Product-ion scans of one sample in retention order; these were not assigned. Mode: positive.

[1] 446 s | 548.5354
ABUNDANT, > 50 % at m/z 548.540.
LESS ABUNDANT, 10–50 % at m/z 264.267 / 236.238.
LOW ABUNDANCE, ≤ 10 % at m/z 531.360 / 530.531 / 530.510 / 282.276 / 254.251 / 252.266 / 224.239.

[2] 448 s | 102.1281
ABUNDANT, > 50 % at m/z 102.130.
LESS ABUNDANT, 10–50 % at m/z 60.084 / 60.048.
LOW ABUNDANCE, ≤ 10 % at m/z 74.098 / 58.068.

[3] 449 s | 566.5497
ABUNDANT, > 50 % at m/z 566.549 / 548.543.
LESS ABUNDANT, 10–50 % at m/z 548.503 / 254.252 / 236.235.
LOW ABUNDANCE, ≤ 10 % at m/z 550.658 / 548.583 / 531.507 / 518.534 / 59.060.

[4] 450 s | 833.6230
ABUNDANT, > 50 % at m/z 775.640 / 774.575 / 650.586.
LESS ABUNDANT, 10–50 % at m/z 774.508 / 184.073.
LOW ABUNDANCE, ≤ 10 % at m/z 821.663 / 746.573 / 671.630 / 650.521.

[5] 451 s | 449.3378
ABUNDANT, > 50 % at m/z 449.335 / 419.311 / 59.063.
LESS ABUNDANT, 10–50 % at m/z 410.304.
LOW ABUNDANCE, ≤ 10 % at m/z 419.816 / 262.259 / 162.949.

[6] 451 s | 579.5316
ABUNDANT, > 50 % at m/z 579.534.
LESS ABUNDANT, 10–50 % at m/z 579.481 / 579.451.
LOW ABUNDANCE, ≤ 10 % at m/z 579.393 / 579.363.

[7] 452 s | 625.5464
ABUNDANT, > 50 % at m/z 59.063.
LESS ABUNDANT, 10–50 % at m/z 608.512 / 313.265.
LOW ABUNDANCE, ≤ 10 % at m/z 337.261 / 107.086.

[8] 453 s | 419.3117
ABUNDANT, > 50 % at m/z 419.307 / 149.025.
LOW ABUNDANCE, ≤ 10 % at m/z 167.040 / 85.103 / 71.087.

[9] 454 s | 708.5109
ABUNDANT, > 50 % at m/z 708.510 / 663.451.
LESS ABUNDANT, 10–50 % at m/z 607.391 / 551.327 / 495.264.
LOW ABUNDANCE, ≤ 10 % at m/z 667.232 / 439.204.

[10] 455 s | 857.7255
ABUNDANT, > 50 % at m/z 799.663.
LESS ABUNDANT, 10–50 % at m/z 184.074.

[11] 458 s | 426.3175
ABUNDANT, > 50 % at m/z 426.317.
LESS ABUNDANT, 10–50 % at m/z 417.319 / 264.274 / 162.947.
LOW ABUNDANCE, ≤ 10 % at m/z 222.024 / 184.078 / 180.957 / 118.920.

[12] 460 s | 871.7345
ABUNDANT, > 50 % at m/z 813.685.
LESS ABUNDANT, 10–50 % at m/z 871.734 / 184.074.

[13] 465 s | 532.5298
ABUNDANT, > 50 % at m/z 515.413.
LESS ABUNDANT, 10–50 % at m/z 532.529 / 329.215 / 151.096 / 143.017.
LOW ABUNDANCE, ≤ 10 % at m/z 515.358.

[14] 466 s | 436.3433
ABUNDANT, > 50 % at m/z 391.287 / 149.021.
LOW ABUNDANCE, ≤ 10 % at m/z 167.032.

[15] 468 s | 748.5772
ABUNDANT, > 50 % at m/z 607.562.
LOW ABUNDANCE, ≤ 10 % at m/z 184.074.

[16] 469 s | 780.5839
ABUNDANT, > 50 % at m/z 780.578.
LESS ABUNDANT, 10–50 % at m/z 420.324 / 361.271.
LOW ABUNDANCE, ≤ 10 % at m/z 745.631 / 721.488 / 721.463 / 639.576 / 597.484 / 575.494 / 184.074.

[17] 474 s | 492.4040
ABUNDANT, > 50 % at m/z 492.405 / 102.128.
LESS ABUNDANT, 10–50 % at m/z 475.313 / 475.300 / 419.239 / 363.169 / 307.113.
LOW ABUNDANCE, ≤ 10 % at m/z 391.282 / 251.042 / 101.109.

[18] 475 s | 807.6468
ABUNDANT, > 50 % at m/z 748.616.
LESS ABUNDANT, 10–50 % at m/z 624.629 / 184.076.
LOW ABUNDANCE, ≤ 10 % at m/z 748.520 / 624.566 / 624.503 / 600.618 / 594.614 / 361.275.

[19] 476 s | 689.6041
ABUNDANT, > 50 % at m/z 672.561 / 654.553.
LESS ABUNDANT, 10–50 % at m/z 654.574 / 390.305 / 389.309 / 340.297 / 339.291 / 316.275.
LOW ABUNDANCE, ≤ 10 % at m/z 672.521 / 315.274.

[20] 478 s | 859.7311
ABUNDANT, > 50 % at m/z 801.685.
LESS ABUNDANT, 10–50 % at m/z 859.741 / 184.074.
LOW ABUNDANCE, ≤ 10 % at m/z 772.620 / 758.562.

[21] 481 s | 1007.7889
ABUNDANT, > 50 % at m/z 1007.783 / 617.510 / 413.267.

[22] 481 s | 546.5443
ABUNDANT, > 50 % at m/z 529.361 / 151.094.
LESS ABUNDANT, 10–50 % at m/z 347.309 / 205.195 / 163.144 / 156.114 / 135.115 / 133.088 / 107.083 / 89.057.

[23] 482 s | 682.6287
ABUNDANT, > 50 % at m/z 665.468.
LESS ABUNDANT, 10–50 % at m/z 647.576 / 609.400 / 553.344 / 383.297 / 88.114.
LOW ABUNDANCE, ≤ 10 % at m/z 600.545 / 497.267 / 369.347 / 59.064.

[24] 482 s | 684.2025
ABUNDANT, > 50 % at m/z 684.203.
LESS ABUNDANT, 10–50 % at m/z 429.088 / 355.071 / 341.018.
LOW ABUNDANCE, ≤ 10 % at m/z 400.984 / 281.052 / 267.000 / 221.084 / 207.031 / 147.066.

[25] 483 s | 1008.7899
ABUNDANT, > 50 % at m/z 1008.802 / 618.511.
LESS ABUNDANT, 10–50 % at m/z 923.663 / 617.514 / 414.264 / 413.270.
LOW ABUNDANCE, ≤ 10 % at m/z 948.659 / 948.623 / 703.462.

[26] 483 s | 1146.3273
ABUNDANT, > 50 % at m/z 1146.324.
LESS ABUNDANT, 10–50 % at m/z 429.089 / 371.101 / 355.071.
LOW ABUNDANCE, ≤ 10 % at m/z 1111.295 / 503.114 / 445.126 / 341.017 / 281.054 / 266.997.

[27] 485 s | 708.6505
ABUNDANT, > 50 % at m/z 708.650 / 88.113.
LOW ABUNDANCE, ≤ 10 % at m/z 690.511 / 663.455 / 607.400 / 603.587.

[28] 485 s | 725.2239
ABUNDANT, > 50 % at m/z 643.525.
LESS ABUNDANT, 10–50 % at m/z 725.219.
LOW ABUNDANCE, ≤ 10 % at m/z 667.227 / 643.479.

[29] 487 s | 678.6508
ABUNDANT, > 50 % at m/z 678.642 / 580.540 / 381.297 / 379.286.
LESS ABUNDANT, 10–50 % at m/z 661.586 / 661.539 / 601.515 / 573.487 / 461.365 / 383.319.

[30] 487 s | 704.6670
ABUNDANT, > 50 % at m/z 704.661 / 184.073.
LESS ABUNDANT, 10–50 % at m/z 370.358 / 369.348 / 336.223 / 317.209 / 59.064.
LOW ABUNDANCE, ≤ 10 % at m/z 370.367 / 369.360 / 335.223.

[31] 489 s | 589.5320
ABUNDANT, > 50 % at m/z 589.529.
LESS ABUNDANT, 10–50 % at m/z 59.062.

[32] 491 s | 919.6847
ABUNDANT, > 50 % at m/z 919.679 / 837.680.
LESS ABUNDANT, 10–50 % at m/z 778.605.
LOW ABUNDANCE, ≤ 10 % at m/z 654.621.

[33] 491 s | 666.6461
ABUNDANT, > 50 % at m/z 666.639.
LESS ABUNDANT, 10–50 % at m/z 648.628 / 631.562.
LOW ABUNDANCE, ≤ 10 % at m/z 649.568 / 630.615 / 369.336 / 337.274 / 300.290 / 282.281 / 264.269.

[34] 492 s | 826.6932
ABUNDANT, > 50 % at m/z 815.698.
LESS ABUNDANT, 10–50 % at m/z 778.609 / 654.618 / 184.073.

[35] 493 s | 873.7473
ABUNDANT, > 50 % at m/z 815.698.
LESS ABUNDANT, 10–50 % at m/z 184.074.
LOW ABUNDANCE, ≤ 10 % at m/z 786.603.

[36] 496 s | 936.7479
ABUNDANT, > 50 % at m/z 878.698.
LESS ABUNDANT, 10–50 % at m/z 851.696.
LOW ABUNDANCE, ≤ 10 % at m/z 792.621 / 184.074.

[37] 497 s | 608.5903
ABUNDANT, > 50 % at m/z 590.589.
LESS ABUNDANT, 10–50 % at m/z 572.579 / 236.237.
LOW ABUNDANCE, ≤ 10 % at m/z 534.530 / 264.270 / 254.248.

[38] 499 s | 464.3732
ABUNDANT, > 50 % at m/z 464.371 / 74.099.
LESS ABUNDANT, 10–50 % at m/z 425.325 / 381.208 / 149.023.
LOW ABUNDANCE, ≤ 10 % at m/z 434.339 / 431.080 / 88.121.

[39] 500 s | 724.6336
ABUNDANT, > 50 % at m/z 724.637.
LESS ABUNDANT, 10–50 % at m/z 88.114.
LOW ABUNDANCE, ≤ 10 % at m/z 689.617 / 664.461 / 623.353 / 577.514 / 511.244 / 493.396 / 369.351 / 282.276.

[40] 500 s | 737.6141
ABUNDANT, > 50 % at m/z 737.617.
LESS ABUNDANT, 10–50 % at m/z 579.530.
LOW ABUNDANCE, ≤ 10 % at m/z 720.569 / 702.569 / 579.553 / 432.286 / 370.355 / 369.359 / 100.113 / 59.064.

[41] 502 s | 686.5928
ABUNDANT, > 50 % at m/z 686.590 / 651.556.
LESS ABUNDANT, 10–50 % at m/z 313.275.
LOW ABUNDANCE, ≤ 10 % at m/z 579.530 / 413.323 / 267.269.

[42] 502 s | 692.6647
ABUNDANT, > 50 % at m/z 692.657.
LESS ABUNDANT, 10–50 % at m/z 675.575 / 369.352 / 307.184.
LOW ABUNDANCE, ≤ 10 % at m/z 675.537 / 657.612 / 657.576 / 587.502 / 280.266 / 59.066.

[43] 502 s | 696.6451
ABUNDANT, > 50 % at m/z 581.540.
LESS ABUNDANT, 10–50 % at m/z 696.653 / 579.531 / 369.352.
LOW ABUNDANCE, ≤ 10 % at m/z 636.488 / 580.537 / 511.240 / 293.210 / 100.112 / 59.062.

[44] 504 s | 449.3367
ABUNDANT, > 50 % at m/z 449.340 / 59.063.

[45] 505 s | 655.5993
ABUNDANT, > 50 % at m/z 637.632.
LESS ABUNDANT, 10–50 % at m/z 578.523 / 550.489 / 438.365 / 382.301 / 381.293 / 355.382 / 355.283 / 318.307 / 300.286.

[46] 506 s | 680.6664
ABUNDANT, > 50 % at m/z 680.663.
LESS ABUNDANT, 10–50 % at m/z 663.455 / 463.378 / 383.316 / 381.298 / 59.063.
LOW ABUNDANCE, ≤ 10 % at m/z 607.390 / 547.473 / 519.439 / 409.331.

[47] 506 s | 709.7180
ABUNDANT, > 50 % at m/z 709.716.
LESS ABUNDANT, 10–50 % at m/z 604.600 / 88.113.
LOW ABUNDANCE, ≤ 10 % at m/z 622.610 / 586.588 / 264.269.

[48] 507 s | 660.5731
ABUNDANT, > 50 % at m/z 660.565.
LESS ABUNDANT, 10–50 % at m/z 429.368.
LOW ABUNDANCE, ≤ 10 % at m/z 642.662 / 642.623 / 445.379 / 445.362 / 430.373 / 404.306 / 339.289.

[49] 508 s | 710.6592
ABUNDANT, > 50 % at m/z 88.113.
LESS ABUNDANT, 10–50 % at m/z 710.654 / 623.604 / 605.608 / 604.596 / 89.117.
LOW ABUNDANCE, ≤ 10 % at m/z 623.638 / 622.624 / 236.239 / 88.075.

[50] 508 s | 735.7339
ABUNDANT, > 50 % at m/z 735.729.
LESS ABUNDANT, 10–50 % at m/z 630.616 / 88.113.
LOW ABUNDANCE, ≤ 10 % at m/z 648.628 / 264.272.

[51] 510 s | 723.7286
ABUNDANT, > 50 % at m/z 370.354 / 369.350.
LESS ABUNDANT, 10–50 % at m/z 723.729 / 688.567.
LOW ABUNDANCE, ≤ 10 % at m/z 705.599 / 663.453 / 320.231 / 319.227.

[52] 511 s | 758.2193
ABUNDANT, > 50 % at m/z 758.222.
LESS ABUNDANT, 10–50 % at m/z 503.107 / 429.088 / 281.052.
LOW ABUNDANCE, ≤ 10 % at m/z 415.037 / 355.071 / 341.019 / 221.085 / 207.032 / 147.066.

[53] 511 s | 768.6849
ABUNDANT, > 50 % at m/z 768.685.
LESS ABUNDANT, 10–50 % at m/z 88.114.
LOW ABUNDANCE, ≤ 10 % at m/z 708.515 / 686.580 / 627.527 / 579.547 / 579.521 / 389.306 / 282.280 / 184.071.

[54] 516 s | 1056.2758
ABUNDANT, > 50 % at m/z 1056.276.
LESS ABUNDANT, 10–50 % at m/z 371.102 / 355.070.
LOW ABUNDANCE, ≤ 10 % at m/z 519.140 / 503.108 / 445.119 / 429.090 / 341.017 / 297.086 / 281.050.

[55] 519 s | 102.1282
ABUNDANT, > 50 % at m/z 102.129.
LESS ABUNDANT, 10–50 % at m/z 60.084 / 60.048.
LOW ABUNDANCE, ≤ 10 % at m/z 74.099 / 72.084 / 58.069.

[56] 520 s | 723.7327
ABUNDANT, > 50 % at m/z 723.734.
LESS ABUNDANT, 10–50 % at m/z 618.617 / 370.355 / 369.352 / 88.113.
LOW ABUNDANCE, ≤ 10 % at m/z 688.566 / 636.630 / 600.604 / 301.214 / 264.269.

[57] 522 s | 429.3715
ABUNDANT, > 50 % at m/z 429.378.
LESS ABUNDANT, 10–50 % at m/z 165.091.
LOW ABUNDANCE, ≤ 10 % at m/z 233.151 / 163.111 / 137.092 / 135.120 / 103.133 / 102.126 / 88.116 / 88.111.

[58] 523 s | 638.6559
ABUNDANT, > 50 % at m/z 620.629.
LESS ABUNDANT, 10–50 % at m/z 603.537.
LOW ABUNDANCE, ≤ 10 % at m/z 602.623 / 340.356 / 298.313 / 280.306 / 268.265 / 265.274 / 251.259.

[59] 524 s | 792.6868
ABUNDANT, > 50 % at m/z 792.686.
LESS ABUNDANT, 10–50 % at m/z 88.114.
LOW ABUNDANCE, ≤ 10 % at m/z 607.572 / 387.291 / 184.076.

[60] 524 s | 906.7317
ABUNDANT, > 50 % at m/z 871.736 / 747.611 / 615.499 / 589.481 / 577.518.
LESS ABUNDANT, 10–50 % at m/z 853.718 / 491.375 / 277.217 / 184.072.
LOW ABUNDANCE, ≤ 10 % at m/z 889.728.

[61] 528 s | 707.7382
ABUNDANT, > 50 % at m/z 707.742.
LESS ABUNDANT, 10–50 % at m/z 672.604 / 672.573 / 644.639 / 620.635 / 88.113.
LOW ABUNDANCE, ≤ 10 % at m/z 672.633 / 608.630 / 409.365 / 369.345.

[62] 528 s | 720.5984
ABUNDANT, > 50 % at m/z 720.590 / 369.353.
LESS ABUNDANT, 10–50 % at m/z 703.569 / 579.531.
LOW ABUNDANCE, ≤ 10 % at m/z 661.637 / 579.574 / 519.434 / 449.361 / 335.223 / 243.210.

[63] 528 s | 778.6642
ABUNDANT, > 50 % at m/z 778.673.
LESS ABUNDANT, 10–50 % at m/z 743.619 / 473.331 / 88.114.
LOW ABUNDANCE, ≤ 10 % at m/z 761.614 / 725.615 / 547.467 / 519.450 / 461.294 / 221.046.

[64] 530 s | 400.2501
ABUNDANT, > 50 % at m/z 88.113.
LESS ABUNDANT, 10–50 % at m/z 400.248 / 74.096.

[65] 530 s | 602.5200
ABUNDANT, > 50 % at m/z 602.517.
LESS ABUNDANT, 10–50 % at m/z 88.114.
LOW ABUNDANCE, ≤ 10 % at m/z 525.222 / 252.268 / 212.124 / 195.126.

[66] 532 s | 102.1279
ABUNDANT, > 50 % at m/z 102.130.
LESS ABUNDANT, 10–50 % at m/z 60.084 / 60.048.
LOW ABUNDANCE, ≤ 10 % at m/z 74.099 / 72.082 / 58.068.

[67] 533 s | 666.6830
ABUNDANT, > 50 % at m/z 666.689.
LESS ABUNDANT, 10–50 % at m/z 648.655 / 631.562 / 614.607 / 369.348 / 59.064.
LOW ABUNDANCE, ≤ 10 % at m/z 649.504 / 648.630 / 268.313 / 264.267.

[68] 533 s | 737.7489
ABUNDANT, > 50 % at m/z 737.749.
LESS ABUNDANT, 10–50 % at m/z 650.647 / 632.634 / 88.114.
LOW ABUNDANCE, ≤ 10 % at m/z 614.624 / 264.269.

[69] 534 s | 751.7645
ABUNDANT, > 50 % at m/z 751.764.
LESS ABUNDANT, 10–50 % at m/z 632.632 / 102.130.
LOW ABUNDANCE, ≤ 10 % at m/z 710.383 / 650.644 / 634.640 / 432.354 / 265.273 / 264.271 / 88.114.

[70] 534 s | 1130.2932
ABUNDANT, > 50 % at m/z 1130.294.
LESS ABUNDANT, 10–50 % at m/z 445.120 / 371.103.
LOW ABUNDANCE, ≤ 10 % at m/z 519.141 / 503.100 / 429.087 / 355.070 / 341.024 / 281.051 / 266.999.

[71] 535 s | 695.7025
ABUNDANT, > 50 % at m/z 580.537.
LESS ABUNDANT, 10–50 % at m/z 632.636.
LOW ABUNDANCE, ≤ 10 % at m/z 660.598 / 650.646 / 264.268.

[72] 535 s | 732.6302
ABUNDANT, > 50 % at m/z 732.620.
LESS ABUNDANT, 10–50 % at m/z 549.486 / 369.354.
LOW ABUNDANCE, ≤ 10 % at m/z 714.618 / 674.637 / 669.553 / 461.368 / 459.338 / 184.073 / 88.114.

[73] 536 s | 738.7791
ABUNDANT, > 50 % at m/z 633.635 / 88.113.
LESS ABUNDANT, 10–50 % at m/z 721.586 / 703.580 / 694.612 / 651.646 / 580.541 / 89.117.
LOW ABUNDANCE, ≤ 10 % at m/z 632.626 / 265.263.

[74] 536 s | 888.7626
ABUNDANT, > 50 % at m/z 888.758 / 853.724.
LESS ABUNDANT, 10–50 % at m/z 599.503 / 575.501.
LOW ABUNDANCE, ≤ 10 % at m/z 597.488 / 573.485 / 571.468.

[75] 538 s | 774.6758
ABUNDANT, > 50 % at m/z 774.673.
LESS ABUNDANT, 10–50 % at m/z 88.113.
LOW ABUNDANCE, ≤ 10 % at m/z 757.599 / 756.560 / 756.534 / 715.456 / 575.503 / 549.488 / 445.198 / 184.072.

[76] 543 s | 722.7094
ABUNDANT, > 50 % at m/z 722.708.
LESS ABUNDANT, 10–50 % at m/z 607.571 / 575.502 / 561.486 / 463.378 / 449.362 / 425.365 / 423.351 / 369.352 / 59.063.

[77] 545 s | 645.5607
ABUNDANT, > 50 % at m/z 645.563 / 369.355.
LESS ABUNDANT, 10–50 % at m/z 367.333.
LOW ABUNDANCE, ≤ 10 % at m/z 463.398 / 363.311 / 277.222 / 259.238 / 147.116.

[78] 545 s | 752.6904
ABUNDANT, > 50 % at m/z 752.688.
LESS ABUNDANT, 10–50 % at m/z 88.113.
LOW ABUNDANCE, ≤ 10 % at m/z 647.655 / 59.062.

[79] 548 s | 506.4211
ABUNDANT, > 50 % at m/z 506.418 / 116.143 / 88.114.
LESS ABUNDANT, 10–50 % at m/z 102.128.

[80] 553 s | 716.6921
ABUNDANT, > 50 % at m/z 716.693.
LESS ABUNDANT, 10–50 % at m/z 59.063.
LOW ABUNDANCE, ≤ 10 % at m/z 714.377.

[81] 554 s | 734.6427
ABUNDANT, > 50 % at m/z 734.639.
LESS ABUNDANT, 10–50 % at m/z 551.502 / 461.363 / 369.347.
LOW ABUNDANCE, ≤ 10 % at m/z 716.635 / 609.255 / 495.442 / 367.332 / 184.074 / 69.047.

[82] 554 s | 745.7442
ABUNDANT, > 50 % at m/z 745.741 / 88.114.
LOW ABUNDANCE, ≤ 10 % at m/z 687.564.

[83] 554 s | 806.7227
ABUNDANT, > 50 % at m/z 806.715 / 575.503.
LESS ABUNDANT, 10–50 % at m/z 702.600 / 88.114.
LOW ABUNDANCE, ≤ 10 % at m/z 789.677 / 603.533 / 577.518 / 549.486 / 521.456 / 495.441.

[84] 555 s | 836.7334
ABUNDANT, > 50 % at m/z 836.728.
LESS ABUNDANT, 10–50 % at m/z 563.469 / 551.500 / 549.487 / 537.454.
LOW ABUNDANCE, ≤ 10 % at m/z 819.705 / 591.488 / 577.517 / 565.483 / 523.468.

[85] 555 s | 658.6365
ABUNDANT, > 50 % at m/z 658.643 / 640.630.
LESS ABUNDANT, 10–50 % at m/z 360.352.
LOW ABUNDANCE, ≤ 10 % at m/z 369.356.

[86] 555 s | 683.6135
ABUNDANT, > 50 % at m/z 370.357.
LESS ABUNDANT, 10–50 % at m/z 648.581 / 369.353 / 368.340 / 367.337.

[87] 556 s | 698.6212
ABUNDANT, > 50 % at m/z 698.623.
LESS ABUNDANT, 10–50 % at m/z 537.484 / 509.458 / 453.394 / 439.377 / 425.362.
LOW ABUNDANCE, ≤ 10 % at m/z 523.471 / 481.425 / 371.355 / 370.357.

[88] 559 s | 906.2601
ABUNDANT, > 50 % at m/z 906.260.
LESS ABUNDANT, 10–50 % at m/z 429.089 / 355.071.
LOW ABUNDANCE, ≤ 10 % at m/z 889.241 / 503.105 / 415.039 / 341.018 / 295.105 / 281.053 / 221.084.

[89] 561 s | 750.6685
ABUNDANT, > 50 % at m/z 750.669.
LESS ABUNDANT, 10–50 % at m/z 453.394 / 88.114.
LOW ABUNDANCE, ≤ 10 % at m/z 575.503 / 561.490 / 533.454 / 505.424 / 491.410 / 477.394 / 451.379.

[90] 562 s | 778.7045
ABUNDANT, > 50 % at m/z 743.620.
LESS ABUNDANT, 10–50 % at m/z 761.638 / 473.327 / 221.047 / 88.113.
LOW ABUNDANCE, ≤ 10 % at m/z 725.608 / 461.289.

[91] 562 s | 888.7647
ABUNDANT, > 50 % at m/z 888.758 / 871.736.
LESS ABUNDANT, 10–50 % at m/z 853.718 / 615.496 / 601.518 / 591.494 / 589.480 / 577.517.
LOW ABUNDANCE, ≤ 10 % at m/z 575.501 / 277.217.

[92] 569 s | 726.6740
ABUNDANT, > 50 % at m/z 509.457 / 481.425 / 467.409 / 453.390.
LESS ABUNDANT, 10–50 % at m/z 644.512 / 537.483 / 523.477 / 495.445 / 439.375 / 88.114.

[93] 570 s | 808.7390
ABUNDANT, > 50 % at m/z 808.731.
LESS ABUNDANT, 10–50 % at m/z 577.518 / 88.113.
LOW ABUNDANCE, ≤ 10 % at m/z 749.505 / 551.508 / 549.485 / 535.436 / 523.473 / 521.453 / 184.073.

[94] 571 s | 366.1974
ABUNDANT, > 50 % at m/z 279.095.
LESS ABUNDANT, 10–50 % at m/z 201.043 / 88.114.
LOW ABUNDANCE, ≤ 10 % at m/z 296.907.

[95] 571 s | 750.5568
ABUNDANT, > 50 % at m/z 750.561.
LESS ABUNDANT, 10–50 % at m/z 88.113.
LOW ABUNDANCE, ≤ 10 % at m/z 715.632 / 577.524 / 535.465 / 493.435 / 477.410 / 477.388 / 451.384 / 221.053.

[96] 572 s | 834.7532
ABUNDANT, > 50 % at m/z 834.748.
LESS ABUNDANT, 10–50 % at m/z 603.533 / 575.504 / 88.114.
LOW ABUNDANCE, ≤ 10 % at m/z 817.702 / 577.520 / 549.487 / 547.472 / 521.457.

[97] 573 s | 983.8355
ABUNDANT, > 50 % at m/z 983.821.
LESS ABUNDANT, 10–50 % at m/z 966.732.
LOW ABUNDANCE, ≤ 10 % at m/z 506.104 / 505.102 / 432.083 / 431.090 / 429.091 / 357.068 / 355.068 / 281.051.

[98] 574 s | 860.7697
ABUNDANT, > 50 % at m/z 860.763.
LESS ABUNDANT, 10–50 % at m/z 601.517 / 88.114.
LOW ABUNDANCE, ≤ 10 % at m/z 843.709 / 603.532 / 575.503 / 573.489 / 549.486 / 547.475.

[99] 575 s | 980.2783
ABUNDANT, > 50 % at m/z 980.276.
LESS ABUNDANT, 10–50 % at m/z 503.106 / 429.088.
LOW ABUNDANCE, ≤ 10 % at m/z 963.726 / 963.253 / 415.036 / 355.069 / 341.017 / 281.050 / 221.084.

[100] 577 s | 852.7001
ABUNDANT, > 50 % at m/z 852.708.
LESS ABUNDANT, 10–50 % at m/z 835.683 / 834.771 / 817.676.
LOW ABUNDANCE, ≤ 10 % at m/z 801.664 / 599.508 / 553.413 / 531.438 / 507.448 / 184.072.

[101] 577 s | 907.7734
ABUNDANT, > 50 % at m/z 907.765.
LESS ABUNDANT, 10–50 % at m/z 822.664.
LOW ABUNDANCE, ≤ 10 % at m/z 889.775 / 625.519 / 623.508 / 605.584 / 605.549 / 597.482 / 285.220 / 59.063.

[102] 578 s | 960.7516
ABUNDANT, > 50 % at m/z 960.750.
LESS ABUNDANT, 10–50 % at m/z 943.740 / 649.515.
LOW ABUNDANCE, ≤ 10 % at m/z 943.796 / 925.789 / 921.683 / 661.494 / 651.535 / 615.502 / 88.114.

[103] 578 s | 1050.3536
ABUNDANT, > 50 % at m/z 1050.363.
LESS ABUNDANT, 10–50 % at m/z 184.074 / 88.114.
LOW ABUNDANCE, ≤ 10 % at m/z 1015.839 / 990.782 / 822.693 / 822.675 / 822.640 / 821.657 / 794.659.

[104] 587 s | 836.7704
ABUNDANT, > 50 % at m/z 836.764.
LESS ABUNDANT, 10–50 % at m/z 577.518 / 88.114.
LOW ABUNDANCE, ≤ 10 % at m/z 819.707 / 605.549 / 551.502 / 549.486 / 523.470.

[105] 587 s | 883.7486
ABUNDANT, > 50 % at m/z 883.743.
LESS ABUNDANT, 10–50 % at m/z 798.664.
LOW ABUNDANCE, ≤ 10 % at m/z 866.700 / 603.492 / 599.501 / 597.500 / 573.494 / 571.468 / 59.063.

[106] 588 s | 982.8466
ABUNDANT, > 50 % at m/z 982.834 / 900.710.
LESS ABUNDANT, 10–50 % at m/z 965.736 / 897.691.
LOW ABUNDANCE, ≤ 10 % at m/z 924.720 / 88.113.

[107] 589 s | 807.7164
ABUNDANT, > 50 % at m/z 807.712.
LOW ABUNDANCE, ≤ 10 % at m/z 797.694 / 797.655 / 604.535 / 578.509 / 575.500 / 547.477 / 521.464 / 184.070 / 59.063.

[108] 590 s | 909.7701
ABUNDANT, > 50 % at m/z 909.761.
LESS ABUNDANT, 10–50 % at m/z 824.683.
LOW ABUNDANCE, ≤ 10 % at m/z 899.718 / 892.717 / 59.063.

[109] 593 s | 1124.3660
ABUNDANT, > 50 % at m/z 1124.364.
LESS ABUNDANT, 10–50 % at m/z 88.112.

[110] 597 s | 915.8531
ABUNDANT, > 50 % at m/z 604.540.
LESS ABUNDANT, 10–50 % at m/z 898.759 / 603.536 / 88.114.
LOW ABUNDANCE, ≤ 10 % at m/z 616.502 / 602.522.

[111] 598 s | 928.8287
ABUNDANT, > 50 % at m/z 928.827.
LESS ABUNDANT, 10–50 % at m/z 102.129.
LOW ABUNDANCE, ≤ 10 % at m/z 926.747 / 911.723 / 831.540 / 74.099.

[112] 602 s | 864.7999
ABUNDANT, > 50 % at m/z 864.796.
LESS ABUNDANT, 10–50 % at m/z 577.518 / 88.114.
LOW ABUNDANCE, ≤ 10 % at m/z 605.549 / 551.502.

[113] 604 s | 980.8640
ABUNDANT, > 50 % at m/z 980.859.
LESS ABUNDANT, 10–50 % at m/z 102.129.
LOW ABUNDANCE, ≤ 10 % at m/z 963.743 / 963.704 / 356.063.

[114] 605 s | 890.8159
ABUNDANT, > 50 % at m/z 890.810.
LESS ABUNDANT, 10–50 % at m/z 577.518 / 88.114.
LOW ABUNDANCE, ≤ 10 % at m/z 873.749 / 603.534 / 575.501.

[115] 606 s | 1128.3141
ABUNDANT, > 50 % at m/z 1128.312.
LESS ABUNDANT, 10–50 % at m/z 429.086 / 355.069.
LOW ABUNDANCE, ≤ 10 % at m/z 1111.284 / 503.109 / 415.035 / 341.020 / 295.103 / 281.049 / 221.084.

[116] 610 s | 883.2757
ABUNDANT, > 50 % at m/z 883.273.
LESS ABUNDANT, 10–50 % at m/z 855.743 / 601.518 / 599.503 / 580.829 / 579.821 / 578.823 / 577.515 / 575.501 / 573.487.

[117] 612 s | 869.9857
ABUNDANT, > 50 % at m/z 852.680 / 851.823 / 782.572 / 599.504 / 587.591 / 553.501 / 266.274 / 237.237.
LESS ABUNDANT, 10–50 % at m/z 579.526 / 264.273.

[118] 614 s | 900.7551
ABUNDANT, > 50 % at m/z 883.766 / 603.526 / 602.522 / 601.512 / 600.507.
LESS ABUNDANT, 10–50 % at m/z 627.527 / 605.542 / 604.539 / 599.502 / 577.510.

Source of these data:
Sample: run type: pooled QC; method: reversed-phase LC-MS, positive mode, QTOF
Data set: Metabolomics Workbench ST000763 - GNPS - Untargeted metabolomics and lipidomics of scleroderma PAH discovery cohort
